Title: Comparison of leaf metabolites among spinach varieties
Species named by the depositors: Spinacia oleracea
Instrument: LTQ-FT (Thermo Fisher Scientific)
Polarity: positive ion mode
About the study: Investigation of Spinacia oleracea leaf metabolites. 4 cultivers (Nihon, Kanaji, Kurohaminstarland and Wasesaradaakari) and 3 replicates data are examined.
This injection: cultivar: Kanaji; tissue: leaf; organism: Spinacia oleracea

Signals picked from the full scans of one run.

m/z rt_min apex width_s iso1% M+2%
205.097 16.92 1.3e6 9 3 -
593.197 16.92 1.9e5 13 26 -
246.123 16.95 6.0e5 10 9 -
409.187 16.95 2.6e5 7 17 -
205.097 16.98 1.1e6 8 - -
205.098 16.98 1.4e5 12 - -
737.239 16.98 7.9e4 10 33 -
633.515 17.08 1.8e5 8 - -
633.715 17.08 1.6e5 8 - -
633.314 17.08 1.5e5 5 10 -
633.916 17.08 1.0e5 8 - -
634.116 17.08 6.6e4 5 - -
376.038 17.12 2.4e5 19 13 -
376.038 17.33 2.4e5 27 18 83
657.166 17.36 9.3e4 10 39 -
380.032 17.51 6.0e4 90 - -
833.234 17.57 1.6e5 7 41 -
288.134 17.57 8.3e4 7 - -
965.276 17.91 1.5e5 9 - -
1117.688 17.91 6.2e4 10 - -
810.916 17.96 1.5e5 543 - -
331.482 17.96 8.5e4 7 - -
340.829 17.99 8.6e5 5 50 -
331.485 17.99 5.9e5 7 48 -
496.724 17.99 3.2e5 7 - -
510.739 17.99 2.8e5 7 57 -
1048.326 18.12 1.9e5 10 171 -
1157.088 18.12 1.2e5 9 235 -
786.790 18.12 8.1e4 10 94 -
786.541 18.12 5.9e4 9 124 -
1048.387 18.16 1.8e6 10 157 -
1258.465 18.16 1.8e5 7 39 -
235.180 18.16 1.5e5 222 - -
796.279 18.16 7.5e4 9 91 -
1048.778 18.16 7.4e4 9 - -
637.224 18.16 6.6e4 12 - -
524.363 18.16 5.8e4 10 - -
1049.445 18.16 5.5e4 10 - -
796.530 18.16 5.4e4 9 - -
235.180 18.27 1.4e5 21 - -
648.253 18.30 1.1e5 9 28 -
378.035 18.33 1.9e5 38 - -
1029.377 18.39 1.6e5 9 162 -
378.035 18.56 1.9e5 18 - -
1043.055 18.65 1.1e6 9 163 -
235.180 18.65 1.5e5 11 - -
1042.996 18.65 1.4e5 9 151 -
565.249 18.65 7.2e4 11 38 -
783.042 18.65 6.5e4 6 - -
792.530 18.65 6.1e4 7 - -
792.280 18.65 6.0e4 11 52 -
1178.108 18.68 1.1e5 8 - -
1127.311 18.68 8.4e4 9 49 -
1231.469 18.68 7.0e4 8 - -
1044.087 18.68 6.6e4 9 - -
1161.759 18.68 5.5e4 9 145 -
1043.610 18.68 4.9e4 8 - -
420.186 18.75 9.1e4 10 - -
1081.730 18.75 7.4e4 9 47 -
374.144 18.75 6.9e4 9 - -
1082.064 18.75 6.1e4 9 - -
380.032 18.80 5.8e4 25 - -
235.180 18.93 1.3e5 38 - -
1024.380 18.93 7.8e4 8 - -
1025.047 18.93 6.3e4 8 - -
1002.040 19.05 1.7e5 9 - -
1002.374 19.05 1.1e5 9 - -
1001.372 19.05 9.7e4 9 - -
789.193 19.08 2.8e5 16 64 16
1019.380 19.08 2.3e5 9 157 -
469.191 19.08 9.4e4 11 34 -
486.218 19.08 8.4e4 11 - -
789.208 19.15 3.8e6 10 37 10
789.174 19.15 5.5e5 10 35 8
394.595 19.15 1.1e5 10 32 -
394.605 19.15 1.1e5 10 - -
657.166 19.15 8.3e4 8 - -
394.599 19.15 5.5e4 8 67 -
963.692 19.18 1.6e5 9 - -
982.364 19.21 8.7e5 9 154 -
982.311 19.21 1.6e5 9 144 -
981.699 19.26 8.9e4 9 101 -
1000.372 19.29 1.6e6 9 165 -
1000.317 19.29 2.2e5 6 164 -
1000.736 19.29 1.7e5 8 - -
1001.068 19.29 1.5e5 6 - -
760.518 19.29 1.3e5 9 - -
1006.048 19.29 1.2e5 6 143 -
760.768 19.29 8.2e4 13 - -
760.017 19.29 7.7e4 8 - -
1000.756 19.29 6.7e4 9 - -
1119.075 19.32 1.1e5 6 192 -
1141.325 19.43 2.8e5 10 61 -
374.144 19.43 2.1e5 10 19 -
713.229 19.43 1.6e5 10 - -
730.255 19.43 9.6e4 10 - -
235.181 19.55 1.3e5 12 - -
1005.712 19.59 1.2e5 8 128 -
1009.284 19.62 7.1e4 9 54 -
374.145 19.62 5.7e4 8 - -
